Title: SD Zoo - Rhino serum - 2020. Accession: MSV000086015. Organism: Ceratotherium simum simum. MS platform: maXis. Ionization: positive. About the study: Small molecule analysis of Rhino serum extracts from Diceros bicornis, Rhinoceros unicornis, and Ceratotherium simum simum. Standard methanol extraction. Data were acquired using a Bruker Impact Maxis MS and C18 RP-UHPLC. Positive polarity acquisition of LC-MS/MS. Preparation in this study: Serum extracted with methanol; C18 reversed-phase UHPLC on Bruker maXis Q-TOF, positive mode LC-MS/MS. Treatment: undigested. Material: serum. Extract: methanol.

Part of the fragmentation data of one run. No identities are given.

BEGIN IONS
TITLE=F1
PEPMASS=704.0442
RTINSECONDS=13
84.9605 34
602.0172 153
603.0238 41
622.0298 43
644.0085 999
645.0101 123
END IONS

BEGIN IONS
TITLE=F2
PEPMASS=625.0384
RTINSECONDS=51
331.9543 11
393.9712 24
413.9767 14
415.9715 14
455.9878 23
475.9932 27
477.9889 48
540.0062 114
541.0071 20
558.0159 41
622.0286 999
623.0316 187
END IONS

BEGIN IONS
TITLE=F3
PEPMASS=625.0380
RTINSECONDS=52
331.9529 14
393.9704 25
413.9760 16
415.9719 13
455.9868 18
475.9934 23
477.9898 42
540.0058 117
541.0076 18
558.0176 34
622.0281 999
623.0309 187
END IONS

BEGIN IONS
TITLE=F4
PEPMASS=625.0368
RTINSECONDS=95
331.9516 13
393.9697 27
413.9780 14
415.9734 16
455.9868 21
475.9930 25
477.9894 46
540.0062 122
541.0096 17
558.0156 39
622.0287 999
623.0317 189
END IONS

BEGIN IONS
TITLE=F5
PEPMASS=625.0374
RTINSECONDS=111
331.9533 13
351.9594 11
393.9716 27
413.9776 16
415.9744 21
455.9862 18
475.9939 31
477.9890 51
540.0068 129
541.0073 18
558.0176 42
622.0291 999
623.0320 189
END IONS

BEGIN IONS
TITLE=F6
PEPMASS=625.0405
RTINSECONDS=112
331.9510 12
393.9713 30
413.9754 15
415.9742 16
455.9868 27
475.9936 28
477.9899 47
540.0057 132
541.0079 22
558.0177 37
622.0287 999
623.0320 194
END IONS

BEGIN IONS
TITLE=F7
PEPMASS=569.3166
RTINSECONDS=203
175.0334 17
569.3160 999
END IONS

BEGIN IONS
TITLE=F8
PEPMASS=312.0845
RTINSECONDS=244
65.0451 37
92.0514 195
108.0449 588
109.0461 55
124.0508 74
127.0502 39
134.0112 36
141.0541 84
154.0615 135
155.0661 56
156.0120 310
156.0766 999
157.0809 60
158.0077 41
173.0597 71
218.0240 99
230.0800 40
245.1006 133
END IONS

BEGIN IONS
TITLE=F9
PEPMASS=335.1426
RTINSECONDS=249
131.0037 61
139.0056 45
163.0362 54
164.0409 665
165.0471 999
166.0438 46
225.0466 49
317.1321 255
335.1413 359
END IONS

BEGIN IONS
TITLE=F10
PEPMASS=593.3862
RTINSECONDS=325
179.0702 40
593.3839 999
END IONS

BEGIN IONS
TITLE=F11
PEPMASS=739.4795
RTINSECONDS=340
398.2427 79
399.2469 40
739.4837 999
END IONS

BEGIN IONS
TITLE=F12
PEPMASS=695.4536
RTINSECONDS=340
398.2522 34
695.4555 999
END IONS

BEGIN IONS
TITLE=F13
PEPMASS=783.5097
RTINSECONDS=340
223.0968 46
398.2409 156
525.9735 43
783.5082 999
END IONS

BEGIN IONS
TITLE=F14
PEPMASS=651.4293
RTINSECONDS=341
136.0042 23
201.0438 22
211.0939 23
437.1901 35
514.8802 22
651.4295 999
END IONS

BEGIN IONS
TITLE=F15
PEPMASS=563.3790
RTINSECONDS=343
223.0937 31
311.1485 24
437.1912 31
563.3770 999
END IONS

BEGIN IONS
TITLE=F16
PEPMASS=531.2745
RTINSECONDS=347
91.0543 23
104.0627 12
107.0853 27
111.0438 30
117.0697 24
118.0862 10
119.0857 999
120.0886 126
129.0543 21
133.0645 153
134.0671 20
135.0798 59
171.1151 15
177.0896 15
243.1003 12
263.1275 94
437.1920 36
END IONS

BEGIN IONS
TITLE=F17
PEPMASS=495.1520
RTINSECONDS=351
124.9904 119
247.9812 38
269.0657 63
307.1594 41
437.1327 50
437.1926 999
438.1946 336
439.2005 69
END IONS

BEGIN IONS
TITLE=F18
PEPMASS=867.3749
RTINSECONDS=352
137.0562 52
437.1951 311
438.2105 50
453.1676 999
454.1682 248
455.1698 107
457.2102 52
471.1766 48
END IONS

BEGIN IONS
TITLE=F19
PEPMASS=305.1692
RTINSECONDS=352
132.0684 23
150.0232 27
163.0358 68
164.0402 999
165.0473 930
166.0484 109
167.0421 23
305.1685 430
END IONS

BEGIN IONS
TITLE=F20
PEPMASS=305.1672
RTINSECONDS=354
133.0820 45
163.0340 51
164.0400 918
165.0475 999
166.0493 96
303.3045 132
305.1660 360
END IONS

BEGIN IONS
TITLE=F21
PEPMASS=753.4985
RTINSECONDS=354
341.1591 29
437.1924 581
438.1976 113
439.2052 29
750.4124 41
753.4962 999
END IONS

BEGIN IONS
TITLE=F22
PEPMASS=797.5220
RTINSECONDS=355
193.0847 33
383.2064 43
385.1774 33
437.1923 732
438.1961 151
439.2102 30
794.4322 44
797.5233 999
END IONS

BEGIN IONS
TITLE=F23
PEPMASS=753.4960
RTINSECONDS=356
337.1922 22
437.1935 357
438.1992 90
753.4976 999
END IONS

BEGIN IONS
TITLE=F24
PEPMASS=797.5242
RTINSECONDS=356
145.1230 24
311.1337 23
381.1896 30
381.2358 21
383.1694 31
437.1922 432
438.1933 81
439.1995 27
794.4555 21
797.5223 999
END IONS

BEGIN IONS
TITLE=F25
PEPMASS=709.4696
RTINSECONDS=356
295.1525 31
437.1917 115
438.1838 29
709.4702 999
END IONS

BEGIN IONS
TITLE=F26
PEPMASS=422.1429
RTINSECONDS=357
133.0778 44
179.0678 47
209.0746 42
235.1114 203
236.1178 55
260.1248 44
262.1215 141
290.0744 999
291.0751 152
294.0985 40
422.1430 573
END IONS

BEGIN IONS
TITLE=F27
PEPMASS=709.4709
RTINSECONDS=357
165.0901 17
209.0792 20
237.1127 21
295.1556 24
437.1947 113
438.1929 41
709.4711 999
END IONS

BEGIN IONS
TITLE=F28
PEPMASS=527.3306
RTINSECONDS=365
89.0618 132
133.0832 67
164.0810 52
193.0853 49
237.1095 48
337.1627 55
527.3306 999
END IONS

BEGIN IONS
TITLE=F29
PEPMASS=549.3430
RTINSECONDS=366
89.0604 54
197.0809 56
315.1537 47
549.3465 999
END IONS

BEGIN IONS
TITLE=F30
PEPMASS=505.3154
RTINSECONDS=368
133.0863 118
209.0798 51
235.1340 52
503.2902 59
505.3156 999
END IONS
